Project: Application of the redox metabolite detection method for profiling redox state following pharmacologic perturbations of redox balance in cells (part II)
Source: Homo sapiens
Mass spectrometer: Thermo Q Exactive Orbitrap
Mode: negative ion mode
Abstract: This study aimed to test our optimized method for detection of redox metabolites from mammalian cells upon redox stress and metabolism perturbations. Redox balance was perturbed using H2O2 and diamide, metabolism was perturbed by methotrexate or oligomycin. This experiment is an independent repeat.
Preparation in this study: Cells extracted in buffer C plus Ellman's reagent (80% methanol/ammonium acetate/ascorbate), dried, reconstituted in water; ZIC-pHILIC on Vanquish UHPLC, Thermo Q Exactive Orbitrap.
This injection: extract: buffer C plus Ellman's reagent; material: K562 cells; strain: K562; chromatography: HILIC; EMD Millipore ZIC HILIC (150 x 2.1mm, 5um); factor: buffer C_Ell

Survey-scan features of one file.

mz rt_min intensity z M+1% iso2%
98.974 9.69 3.0e5 - - -
229.959 9.69 2.4e5 - - -
196.073 9.69 2.3e5 - - -
306.051 9.69 2.3e5 - - -
118.051 9.69 1.6e5 - - -
283.265 9.69 1.5e5 - - -
512.178 9.69 1.5e5 - - -
352.078 9.69 1.3e5 - - -
110.025 9.69 1.2e5 - - -
534.159 9.69 1.2e5 - - -
229.060 9.69 1.2e5 - - -
421.227 9.69 1.1e5 - - -
278.047 9.69 9.3e4 - - -
401.102 9.69 8.9e4 - - -
498.148 9.69 8.0e4 - - -
484.148 9.69 7.7e4 - - -
489.118 9.69 7.5e4 - - -
695.248 9.70 8.4e5 1 35 3
156.030 9.72 1.1e6 - - -
168.028 9.72 8.3e5 - - -
174.033 9.72 8.2e5 - - -
71.014 9.72 7.8e5 - - -
147.043 9.72 7.3e5 - - -
315.082 9.72 6.3e5 1 3 -
226.049 9.72 4.8e5 1 1 -
152.060 9.72 4.5e5 - - -
659.234 9.72 3.9e5 1 29 -
174.032 9.72 3.6e5 - - -
351.094 9.72 3.5e5 1 4 -
228.064 9.72 3.4e5 - - -
200.069 9.72 3.3e5 - - -
199.170 9.72 3.0e5 - - -
344.061 9.72 2.5e5 - - -
244.072 9.72 2.0e5 - - -
202.004 9.72 1.9e5 - - -
357.108 9.72 1.8e5 - - -
81.046 9.72 1.5e5 - - -
374.087 9.72 1.2e5 - - -
356.075 9.72 1.2e5 - - -
331.046 9.72 1.1e5 - - -
338.073 9.72 1.1e5 - - -
492.871 9.72 1.1e5 - - -
293.099 9.72 9.4e4 - - -
681.219 9.72 8.2e4 - - -
298.045 9.72 6.8e4 - - -
112.040 9.76 6.5e5 - - -
175.035 9.76 4.1e5 - - -
533.139 9.76 3.1e5 - - -
357.155 9.76 2.0e5 - - -
323.062 9.76 1.0e5 - - -
251.052 9.76 9.2e4 - - -
289.029 9.76 8.6e4 - - -
476.166 9.76 8.5e4 - - -
366.129 9.76 7.9e4 - - -
321.001 9.76 7.2e4 - - -
131.083 9.79 8.3e5 - - -
88.004 9.79 2.1e5 - - -
129.092 9.79 2.0e5 - - -
98.967 9.79 1.5e5 - - -
98.025 9.79 1.3e5 - - -
284.054 9.79 1.2e5 - - -
335.073 9.79 6.3e4 - - -
527.127 9.79 6.1e4 - - -
869.193 9.83 3.5e5 - - -
381.543 9.83 2.8e5 - - -
388.094 9.83 2.3e5 1 27 -
342.055 9.83 1.3e5 - - -
275.014 9.83 1.1e5 - - -
168.013 9.83 1.0e5 - - -
320.358 9.83 7.4e4 - - -
454.572 9.83 6.2e4 - - -
297.883 9.85 8.8e4 - - -
353.054 9.85 8.7e4 - - -
365.037 9.85 8.6e4 - - -
301.066 9.85 8.2e4 - - -
368.056 9.86 9.0e5 1 21 -
267.072 9.86 7.2e5 1 13 -
160.062 9.86 5.0e5 - - -
481.040 9.86 3.3e5 2 40 -
315.097 9.86 2.5e5 - - -
308.063 9.86 1.8e5 - - -
277.057 9.86 1.7e5 - - -
235.122 9.86 1.7e5 - - -
443.105 9.86 1.4e5 - - -
374.042 9.86 1.4e5 - - -
205.529 9.86 1.3e5 - - -
343.092 9.86 1.2e5 - - -
628.072 9.86 9.8e4 - - -
282.252 9.86 8.9e4 - - -
250.145 9.86 8.8e4 - - -
334.126 9.86 8.1e4 - - -
321.047 9.86 6.4e4 - - -
375.038 9.88 4.8e5 1 16 -
487.127 9.88 9.7e4 - - -
491.128 9.88 9.4e4 - - -
272.054 9.90 8.2e5 - - -
412.065 9.90 5.7e5 1 19 11
137.041 9.90 4.7e5 - - -
226.084 9.90 4.7e5 1 12 -
260.071 9.90 4.1e5 1 15 -
459.065 9.90 3.8e5 - - -
286.051 9.90 3.1e5 - - -
391.033 9.90 3.1e5 1 10 -
108.004 9.90 2.4e5 - - -
214.084 9.90 2.4e5 - - -
203.050 9.90 2.1e5 - - -
197.977 9.90 2.0e5 - - -
154.996 9.90 2.0e5 - - -
199.991 9.90 1.8e5 - - -
105.997 9.90 1.7e5 - - -
287.050 9.90 1.7e5 - - -
300.049 9.90 1.7e5 - - -
252.022 9.90 1.6e5 - - -
253.002 9.90 1.5e5 - - -
708.107 9.90 1.5e5 - - -
330.045 9.90 1.3e5 - - -
210.034 9.90 1.3e5 - - -
202.036 9.90 1.3e5 - - -
303.012 9.90 1.2e5 - - -
393.049 9.90 1.2e5 - - -
342.557 9.90 1.1e5 - - -
198.986 9.90 1.0e5 - - -
473.081 9.90 1.0e5 - - -
390.037 9.90 8.6e4 - - -
220.147 9.90 8.4e4 - - -
121.041 9.90 8.0e4 - - -
541.002 9.90 6.9e4 - - -
226.018 9.90 6.2e4 - - -
270.073 9.92 9.0e4 - - -
525.037 9.94 9.0e5 1 21 -
503.086 9.94 6.4e5 - - -
197.057 9.94 6.3e5 - - -
123.999 9.94 5.6e5 - - -
304.047 9.94 2.1e5 - - -
125.766 9.94 1.6e5 - - -
151.994 9.94 1.4e5 - - -
389.013 9.94 1.2e5 - - -
264.161 9.94 1.2e5 - - -
502.994 9.94 1.1e5 - - -
436.082 9.94 1.1e5 - - -
396.962 9.94 1.0e5 - - -
335.062 9.94 9.2e4 - - -
169.062 9.94 9.0e4 - - -
76.017 9.94 7.8e4 - - -
229.977 9.94 7.6e4 - - -
241.218 9.94 6.8e4 - - -
316.991 9.94 6.2e4 - - -
252.063 9.94 6.2e4 - - -
245.039 9.94 6.1e4 - - -
675.073 9.95 5.2e5 1 24 14
354.073 9.95 9.3e4 - - -
75.009 9.97 6.6e5 - - -
117.019 9.97 4.4e5 - - -
229.012 9.97 3.3e5 - - -
119.035 9.97 3.0e5 - - -
503.104 9.97 2.2e5 - - -
343.021 9.97 1.7e5 - - -
160.008 9.97 1.2e5 - - -
304.084 9.97 1.1e5 - - -
185.987 9.97 1.1e5 - - -
200.986 9.97 1.0e5 - - -
381.045 9.97 8.7e4 - - -
466.003 9.97 8.3e4 - - -
504.096 9.97 8.2e4 - - -
371.067 9.97 8.1e4 - - -
144.111 9.97 7.8e4 - - -
116.983 9.97 7.6e4 - - -
254.079 9.97 7.3e4 - - -
236.037 9.97 6.8e4 - - -
273.057 9.97 6.6e4 - - -
154.015 9.97 6.2e4 - - -
502.024 9.99 1.4e5 - - -
274.057 9.99 7.7e4 - - -
435.079 10.01 6.3e5 - - -
841.124 10.01 5.9e5 - - -
363.034 10.01 3.3e5 - - -
275.041 10.01 1.1e5 - - -
116.072 10.01 9.3e4 - - -
669.137 10.01 8.2e4 - - -
113.036 10.01 8.2e4 - - -
447.992 10.01 7.5e4 - - -
145.051 10.01 7.5e4 - - -
406.010 10.01 6.9e4 - - -
387.067 10.01 6.7e4 - - -
220.147 10.01 6.0e4 - - -
446.034 10.03 5.5e5 1 17 7
520.122 10.03 1.4e5 - - -
251.052 10.03 7.3e4 - - -
714.095 10.04 1.1e6 1 27 14
513.088 10.04 4.8e5 1 14 4
125.047 10.04 4.2e5 - - -
211.002 10.04 4.0e5 - - -
346.056 10.04 3.7e5 1 12 -
152.989 10.04 3.0e5 - - -
509.070 10.04 2.0e5 - - -
675.122 10.04 2.0e5 1 20 -
529.083 10.04 1.8e5 1 21 -
487.101 10.04 1.7e5 - - -
359.038 10.04 1.5e5 - - -
382.043 10.04 1.2e5 - - -
